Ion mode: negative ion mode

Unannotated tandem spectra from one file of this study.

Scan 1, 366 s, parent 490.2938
MZ, height
490.2937, 100

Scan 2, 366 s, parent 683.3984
MZ, height
683.3995, 26
620.4033, 4
61.9880, 100

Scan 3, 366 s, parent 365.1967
MZ, height
365.1967, 100

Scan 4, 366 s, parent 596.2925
MZ, height
596.2927, 30
595.2893, 100

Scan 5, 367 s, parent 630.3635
MZ, height
630.3640, 100

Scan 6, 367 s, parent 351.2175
MZ, height
351.2176, 100

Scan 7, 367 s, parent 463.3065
MZ, height
463.3066, 100
351.2175, 28

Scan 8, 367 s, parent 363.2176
MZ, height
363.2177, 100

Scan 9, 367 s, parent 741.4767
MZ, height
741.4769, 100

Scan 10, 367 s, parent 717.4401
MZ, height
717.4404, 100

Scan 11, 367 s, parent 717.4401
MZ, height
717.4410, 33
654.4458, 2
484.2776, 5
61.9881, 100

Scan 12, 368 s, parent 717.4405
MZ, height
717.4413, 33
654.4456, 2
484.2778, 4
61.9880, 100

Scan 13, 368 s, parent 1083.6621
MZ, height
1083.6627, 6
566.3367, 6
565.3341, 32
564.3311, 100
505.3135, 2
504.3098, 7

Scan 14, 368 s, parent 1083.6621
MZ, height
564.3311, 91
504.3098, 100
279.2332, 53
209.2900, 29

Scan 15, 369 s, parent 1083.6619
MZ, height
564.3319, 72
504.3121, 100

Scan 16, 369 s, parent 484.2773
MZ, height
484.2774, 100

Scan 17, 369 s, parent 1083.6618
MZ, height
504.3090, 100

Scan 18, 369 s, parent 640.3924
MZ, height
594.3875, 100

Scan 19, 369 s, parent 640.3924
MZ, height
594.3875, 100

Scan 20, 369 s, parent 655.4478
MZ, height
655.4478, 38
654.4447, 100

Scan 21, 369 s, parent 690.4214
MZ, height
690.4214, 100

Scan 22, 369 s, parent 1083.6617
MZ, height
564.3314, 82
504.3099, 100
279.2328, 64

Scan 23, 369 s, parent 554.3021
MZ, height
554.3021, 100

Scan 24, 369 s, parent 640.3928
MZ, height
594.3883, 100

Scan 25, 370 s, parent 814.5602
MZ, height
814.5604, 100

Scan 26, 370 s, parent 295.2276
MZ, height
295.2280, 100
277.2176, 8

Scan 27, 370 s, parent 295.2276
MZ, height
295.2280, 100
277.2175, 8

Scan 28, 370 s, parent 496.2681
MZ, height
496.2680, 100

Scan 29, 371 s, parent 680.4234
MZ, height
634.4195, 53
341.2192, 100

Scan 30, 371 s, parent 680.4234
MZ, height
341.2193, 100

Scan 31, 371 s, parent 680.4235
MZ, height
634.4193, 58
509.3707, 36
341.2195, 100
228.1714, 30
210.1614, 37

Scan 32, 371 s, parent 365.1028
MZ, height
365.1027, 100

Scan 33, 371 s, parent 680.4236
MZ, height
634.4195, 100
509.3709, 15
341.2195, 47

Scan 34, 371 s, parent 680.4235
MZ, height
680.4239, 100
636.4235, 7
635.4216, 30
634.4183, 79

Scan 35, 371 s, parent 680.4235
MZ, height
634.4189, 100
509.3711, 14
341.2191, 46

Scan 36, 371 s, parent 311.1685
MZ, height
311.1685, 100

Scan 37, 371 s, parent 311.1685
MZ, height
311.1689, 100
183.0122, 88

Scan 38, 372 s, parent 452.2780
MZ, height
452.2779, 100

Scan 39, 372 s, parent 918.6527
MZ, height
888.5735, 10
685.4138, 8
670.4295, 9
669.4271, 40
668.4241, 100
660.3934, 15
659.3988, 17
658.3956, 46
623.4214, 31
622.4185, 82
565.3338, 15
564.3306, 51
295.2276, 8
265.1477, 16

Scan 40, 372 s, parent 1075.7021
MZ, height
452.2784, 100
255.2332, 72
140.0119, 7
78.9590, 24

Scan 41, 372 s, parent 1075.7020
MZ, height
452.2784, 100
255.2332, 39

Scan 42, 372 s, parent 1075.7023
MZ, height
452.2785, 100
255.2332, 73
196.0387, 5
140.0120, 6
78.9589, 26

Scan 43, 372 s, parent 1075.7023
MZ, height
1075.7026, 100
457.1854, 4
456.1991, 2
454.1950, 6
453.1915, 20

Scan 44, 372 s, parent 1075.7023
MZ, height
1075.7042, 17
452.2783, 100
255.2331, 66
196.0379, 5

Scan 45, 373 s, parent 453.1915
MZ, height
453.1916, 100

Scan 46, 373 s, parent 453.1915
MZ, height
384.1220, 86
335.0927, 12
325.1083, 74
256.2365, 100
255.2331, 33
196.0381, 8
192.0065, 19
180.0427, 15
140.0118, 9
78.9589, 27

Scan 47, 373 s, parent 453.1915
MZ, height
453.1977, 9
384.1219, 71
325.1084, 37
256.2365, 100
255.2332, 36
196.0381, 8
180.0429, 4
78.9589, 4

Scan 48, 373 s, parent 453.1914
MZ, height
453.1962, 12
384.1219, 100
325.1082, 45
256.2365, 91
255.2331, 30
196.0377, 8

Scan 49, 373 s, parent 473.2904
MZ, height
473.2902, 100

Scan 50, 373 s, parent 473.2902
MZ, height
473.2910, 100
411.2912, 9

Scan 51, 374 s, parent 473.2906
MZ, height
473.2911, 100
411.2911, 7

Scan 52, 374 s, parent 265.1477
MZ, height
265.1478, 100

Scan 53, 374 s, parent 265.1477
MZ, height
265.1481, 100
96.9601, 28

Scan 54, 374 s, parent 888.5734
MZ, height
888.5735, 100

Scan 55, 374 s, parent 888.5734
MZ, height
888.5745, 8
265.1481, 100
96.9601, 12

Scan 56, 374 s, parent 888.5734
MZ, height
888.5755, 6
265.1482, 100
96.9601, 12

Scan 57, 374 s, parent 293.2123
MZ, height
293.2122, 100

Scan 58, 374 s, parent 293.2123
MZ, height
293.2126, 100
113.0973, 3

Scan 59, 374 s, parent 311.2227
MZ, height
311.2227, 100

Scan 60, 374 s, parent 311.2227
MZ, height
311.2230, 84
293.2125, 100
